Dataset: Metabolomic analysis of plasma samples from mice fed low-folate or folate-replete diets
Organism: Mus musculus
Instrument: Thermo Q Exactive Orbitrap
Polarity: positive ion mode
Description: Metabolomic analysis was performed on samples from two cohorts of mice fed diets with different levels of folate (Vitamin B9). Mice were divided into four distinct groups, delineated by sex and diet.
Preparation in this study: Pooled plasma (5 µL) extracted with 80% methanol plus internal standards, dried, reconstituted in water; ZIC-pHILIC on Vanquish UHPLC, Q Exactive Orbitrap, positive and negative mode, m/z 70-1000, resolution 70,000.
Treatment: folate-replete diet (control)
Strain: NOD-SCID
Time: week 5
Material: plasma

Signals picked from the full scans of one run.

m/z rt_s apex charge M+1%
109.076 427 1.3e5 - -
783.380 427 1.3e5 - -
178.107 428 3.5e5 - -
257.074 428 2.7e5 - -
283.126 429 3.1e5 - -
769.658 429 2.7e5 - -
118.052 429 2.5e5 - -
781.755 429 2.2e5 - -
733.254 429 2.2e5 - -
96.081 429 2.2e5 - -
296.132 429 2.0e5 - -
356.218 429 1.7e5 - -
844.407 429 1.6e5 - -
866.991 429 1.5e5 - -
781.406 429 1.2e5 - -
196.064 429 1.2e5 - -
244.118 429 1.1e5 - -
740.390 429 9.5e4 - -
97.046 429 8.0e4 - -
118.082 430 3.1e5 - -
855.414 430 1.7e5 - -
866.774 430 1.6e5 3 132
84.396 430 1.3e5 - -
317.111 430 1.1e5 - -
396.168 430 1.0e5 - -
87.511 430 9.8e4 - -
811.666 430 9.7e4 - -
96.998 430 9.1e4 - -
871.275 431 6.8e5 - -
162.050 431 5.4e5 - -
257.186 431 2.0e5 - -
984.975 431 1.9e5 - -
84.508 431 1.6e5 - -
422.184 431 1.3e5 - -
501.300 431 1.3e5 - -
221.035 431 1.1e5 - -
198.112 431 1.1e5 - -
416.028 431 1.0e5 - -
890.997 431 9.7e4 - -
926.906 433 2.2e5 - -
826.546 433 2.0e5 - -
171.090 433 1.7e5 - -
876.771 433 1.7e5 - -
373.138 433 1.6e5 - -
96.998 433 1.5e5 - -
301.111 433 1.5e5 - -
157.084 433 1.2e5 - -
615.529 433 1.2e5 - -
734.258 433 1.1e5 - -
228.232 433 9.2e4 - -
189.123 433 9.2e4 - -
159.113 434 2.7e5 - -
133.086 434 1.3e5 - -
158.081 434 9.4e4 - -
245.150 434 8.7e4 - -
90.066 434 7.9e4 - -
927.685 435 5.8e5 - -
890.713 435 2.5e5 - -
87.399 435 2.2e5 - -
123.097 435 2.2e5 - -
135.107 435 1.8e5 - -
854.554 435 1.7e5 - -
434.334 435 1.2e5 - -
84.396 435 1.2e5 - -
87.511 435 1.1e5 - -
175.090 435 1.1e5 - -
864.702 435 1.1e5 - -
833.587 435 1.1e5 - -
99.222 435 8.6e4 - -
927.129 436 7.0e5 3 116
500.297 436 3.4e5 - -
227.139 436 3.2e5 - -
874.280 436 2.2e5 - -
866.846 436 2.0e5 - -
985.643 436 2.0e5 - -
820.946 436 1.5e5 2 52
421.200 436 1.1e5 - -
815.632 436 8.8e4 - -
547.300 437 2.8e5 3 67
985.475 437 2.7e5 - -
764.871 437 2.2e5 - -
834.317 437 1.6e5 - -
249.185 437 1.0e5 - -
144.102 437 9.2e4 - -
195.123 437 8.9e4 - -
228.123 437 8.4e4 - -
187.108 439 2.2e5 - -
97.014 439 1.5e5 - -
758.741 439 1.4e5 - -
99.222 439 1.0e5 - -
154.044 439 9.1e4 - -
97.062 439 8.8e4 - -
834.717 440 5.5e5 - -
826.975 440 3.5e5 - -
322.054 440 3.1e5 - -
878.600 440 2.6e5 - -
964.636 440 2.3e5 - -
212.179 440 1.9e5 - -
127.050 440 1.8e5 - -
876.554 440 1.6e5 - -
212.112 440 1.5e5 - -
158.045 440 1.4e5 - -
97.046 440 1.3e5 - -
304.175 440 1.2e5 - -
927.574 441 6.1e5 - -
834.817 441 5.2e5 - -
927.018 441 4.7e5 3 217
835.017 441 4.1e5 - -
893.862 441 3.1e5 - -
728.948 441 2.1e5 - -
135.107 441 2.0e5 - -
884.419 441 1.6e5 - -
866.704 441 1.6e5 - -
820.444 441 1.6e5 - -
84.508 441 1.3e5 - -
99.237 441 1.0e5 - -
382.877 441 9.3e4 - -
116.065 442 4.2e5 - -
854.984 442 3.6e5 - -
854.841 442 3.2e5 - -
763.743 442 2.7e5 - -
679.439 442 2.1e5 - -
175.071 442 1.7e5 - -
96.998 442 1.6e5 - -
547.969 442 1.5e5 - -
828.644 442 1.4e5 - -
891.001 442 1.0e5 - -
197.053 442 1.0e5 - -
155.010 443 2.7e5 - -
876.996 443 2.4e5 - -
969.252 443 2.0e5 - -
834.917 445 6.0e5 - -
873.993 445 5.9e5 - -
878.929 445 4.9e5 - -
116.083 445 2.0e5 - -
844.548 445 1.3e5 - -
99.222 445 1.3e5 - -
177.087 445 1.2e5 - -
876.886 446 2.7e5 - -
781.377 446 2.6e5 - -
116.063 446 2.6e5 - -
971.253 446 1.9e5 - -
116.079 446 1.9e5 - -
97.062 446 1.0e5 - -
116.076 447 5.3e5 - -
910.432 447 5.1e5 1 90
985.141 447 2.4e5 - -
194.048 447 1.9e5 - -
748.237 447 1.6e5 - -
192.131 447 1.5e5 - -
97.046 447 1.5e5 - -
96.982 447 1.1e5 - -
97.029 447 9.5e4 - -
117.068 448 6.8e5 - -
834.516 448 5.9e5 - -
764.620 448 5.4e5 - -
781.503 448 5.2e5 - -
964.302 448 3.3e5 - -
927.798 448 3.1e5 - -
157.097 448 3.0e5 - -
927.907 448 2.2e5 - -
97.030 448 2.1e5 - -
783.254 448 1.8e5 - -
96.998 448 1.7e5 - -
966.691 448 1.5e5 - -
126.074 448 1.3e5 - -
297.080 448 1.1e5 - -
99.206 448 1.0e5 - -
160.035 449 6.4e5 - -
160.097 449 5.8e5 - -
781.629 449 3.5e5 - -
217.118 449 2.8e5 - -
781.253 449 2.7e5 2 119
138.053 449 2.6e5 - -
498.281 449 2.6e5 - -
731.239 449 2.4e5 1 59
121.088 449 2.3e5 - -
221.017 449 2.2e5 - -
866.992 449 1.4e5 - -
120.102 449 1.1e5 - -
219.019 451 4.1e5 - -
854.698 451 3.6e5 - -
764.745 451 3.0e5 - -
866.560 451 2.2e5 - -
679.217 451 1.5e5 - -
984.973 451 1.3e5 3 163
302.087 451 1.3e5 - -
116.104 452 6.6e5 - -
855.127 452 2.8e5 - -
826.689 452 2.4e5 - -
879.597 452 2.3e5 - -
333.172 452 2.1e5 - -
135.096 452 1.8e5 - -
890.570 452 1.6e5 - -
844.979 452 1.6e5 - -
99.238 452 1.2e5 - -
135.060 452 1.1e5 - -
116.038 453 5.1e5 - -
217.155 453 4.0e5 - -
826.832 453 3.9e5 - -
871.564 453 1.9e5 - -
97.014 453 1.9e5 - -
117.077 453 1.8e5 - -
911.937 453 1.1e5 - -
211.105 454 2.3e5 - -
866.706 454 1.8e5 - -
150.121 454 1.0e5 - -
123.055 455 1.9e5 - -
212.105 456 5.1e5 - -
895.436 456 2.7e5 - -
876.771 456 2.6e5 - -
289.139 456 2.5e5 - -
871.275 458 4.8e5 - -
879.095 458 4.6e5 - -
696.673 458 3.7e5 - -
964.469 458 2.9e5 - -
853.079 458 2.8e5 - -
753.653 458 2.3e5 - -
84.081 458 1.3e5 - -
229.191 458 1.0e5 - -
895.292 459 4.1e5 - -
871.726 459 3.7e5 - -
872.026 459 3.0e5 - -
870.273 459 2.7e5 - -
175.058 459 2.2e5 - -
84.285 459 2.1e5 - -
122.081 459 2.0e5 - -
126.091 459 1.8e5 - -
135.106 459 1.6e5 - -
217.107 459 1.5e5 - -
113.035 459 1.4e5 - -
107.070 459 1.3e5 - -
99.222 459 1.2e5 - -
74.096 459 1.2e5 - -
107.049 459 1.1e5 - -
872.128 460 3.1e5 - -
927.796 460 2.7e5 - -
182.073 460 2.5e5 - -
137.060 460 2.3e5 - -
182.016 460 1.2e5 - -
783.381 461 5.8e5 1 39
878.763 461 4.9e5 2 91
121.065 461 3.7e5 - -
204.063 461 3.2e5 - -
95.049 461 2.5e5 - -
964.303 461 2.1e5 2 80
968.026 461 1.9e5 - -
972.367 461 1.8e5 - -
876.423 461 1.6e5 - -
90.063 461 1.6e5 - -
797.249 461 1.6e5 - -
855.269 461 1.5e5 - -
696.451 461 1.4e5 3 187
157.084 461 1.3e5 - -
118.065 462 6.3e5 - -
895.578 462 4.2e5 - -
871.926 462 3.6e5 - -
173.082 462 3.5e5 - -
144.096 462 2.8e5 - -
676.219 462 2.3e5 - -
876.994 462 2.0e5 - -
190.107 462 1.5e5 - -
260.058 462 1.4e5 - -
113.071 462 1.1e5 - -
86.096 462 1.0e5 - -
219.134 464 5.4e5 - -
171.096 464 4.7e5 - -
212.081 464 2.7e5 - -
985.475 464 2.1e5 - -
212.106 465 6.8e5 - -
91.054 465 3.1e5 - -
182.075 465 2.5e5 - -
141.066 465 1.9e5 - -
926.905 465 1.9e5 - -
135.107 465 1.8e5 - -
963.582 465 1.8e5 - -
129.092 465 1.8e5 - -
183.078 465 1.7e5 - -
766.866 465 1.6e5 - -
248.027 465 1.6e5 - -
875.731 466 2.3e5 - -
437.133 466 1.5e5 - -
146.081 467 6.7e5 - -
696.563 467 3.1e5 - -
362.138 467 1.6e5 - -
892.574 468 5.2e5 - -
875.529 468 4.9e5 - -
708.182 468 4.4e5 - -
212.081 468 3.0e5 - -
834.417 468 2.3e5 - -
118.094 468 1.7e5 - -
970.920 469 6.9e5 - -
969.251 469 4.0e5 - -
794.208 469 3.8e5 - -
874.133 469 3.2e5 - -
969.361 469 2.0e5 - -
794.300 469 2.0e5 - -
969.140 471 4.6e5 - -
212.178 471 3.1e5 - -
874.229 472 2.0e5 - -
873.825 473 7.0e5 - -
423.183 473 4.0e5 - -
871.625 473 3.8e5 - -
991.054 473 3.6e5 - -
783.256 473 3.3e5 - -
291.119 473 3.3e5 - -
144.066 473 2.6e5 - -
972.589 473 2.0e5 3 97
251.054 473 1.9e5 - -
875.430 474 6.3e5 - -
236.073 474 5.4e5 - -
875.630 474 4.8e5 - -
895.722 474 3.2e5 - -
161.092 474 3.1e5 - -
971.254 474 3.0e5 - -
972.144 474 3.0e5 - -
972.811 474 2.7e5 - -
834.917 474 2.1e5 - -
873.929 475 7.3e5 - -
445.165 475 6.2e5 - -
794.117 475 4.5e5 - -
970.031 475 3.7e5 - -
551.800 475 3.0e5 - -
895.861 475 2.5e5 - -
212.175 475 2.4e5 - -
784.131 477 7.2e5 - -
875.031 477 5.9e5 - -
743.592 477 5.7e5 - -
972.257 477 4.1e5 - -
708.278 477 3.7e5 - -
874.031 477 3.2e5 - -
896.004 477 2.5e5 - -
218.114 477 2.1e5 - -
102.091 477 1.7e5 - -
836.608 477 1.5e5 - -
743.741 478 5.5e5 - -
875.132 478 5.0e5 - -
794.208 478 4.4e5 - -
834.817 478 4.1e5 - -
781.252 478 2.8e5 - -
972.366 478 2.7e5 3 107
362.138 478 1.6e5 - -
87.044 478 1.5e5 - -
199.169 478 1.3e5 - -
968.140 479 6.6e5 - -
875.231 479 6.3e5 - -
972.478 479 4.7e5 - -
794.027 479 4.2e5 - -
879.262 479 3.1e5 - -
552.301 479 3.0e5 - -
706.894 479 2.3e5 - -
828.416 479 1.8e5 - -
874.930 480 4.0e5 - -
873.992 480 3.8e5 - -
215.139 480 2.7e5 - -
874.747 480 2.5e5 - -
763.743 480 2.3e5 - -
874.694 481 3.1e5 - -
405.199 481 2.8e5 - -
872.024 481 2.7e5 - -
834.717 481 2.6e5 - -
178.123 481 1.5e5 - -
157.084 481 1.4e5 - -
676.128 483 5.5e5 - -
706.988 483 5.0e5 - -
646.733 483 4.0e5 - -
676.036 483 3.9e5 - -
144.102 483 2.1e5 - -
873.229 484 6.4e5 - -
676.083 484 6.2e5 - -
266.111 484 5.5e5 - -
743.641 484 4.9e5 - -
794.390 484 4.2e5 - -
128.954 484 4.0e5 - -
872.128 484 2.4e5 - -
206.045 484 2.1e5 - -
871.133 484 2.0e5 - -
969.140 485 4.4e5 - -
743.791 485 3.2e5 - -
826.045 485 2.7e5 - -
871.926 485 2.7e5 - -
675.946 485 1.8e5 - -
952.126 485 1.7e5 - -
704.578 485 1.4e5 - -
277.089 485 1.2e5 - -
676.265 486 3.3e5 - -
743.843 486 3.1e5 - -
871.827 487 4.4e5 - -
871.626 487 1.8e5 - -
189.149 487 1.3e5 - -
676.312 489 3.7e5 - -
552.051 489 3.5e5 - -
826.099 489 2.2e5 - -
148.097 490 5.8e5 - -
646.646 490 3.0e5 - -
782.885 490 2.7e5 - -
142.134 490 1.6e5 - -
205.086 490 1.5e5 - -
84.081 490 1.4e5 - -
197.090 491 5.9e5 - -
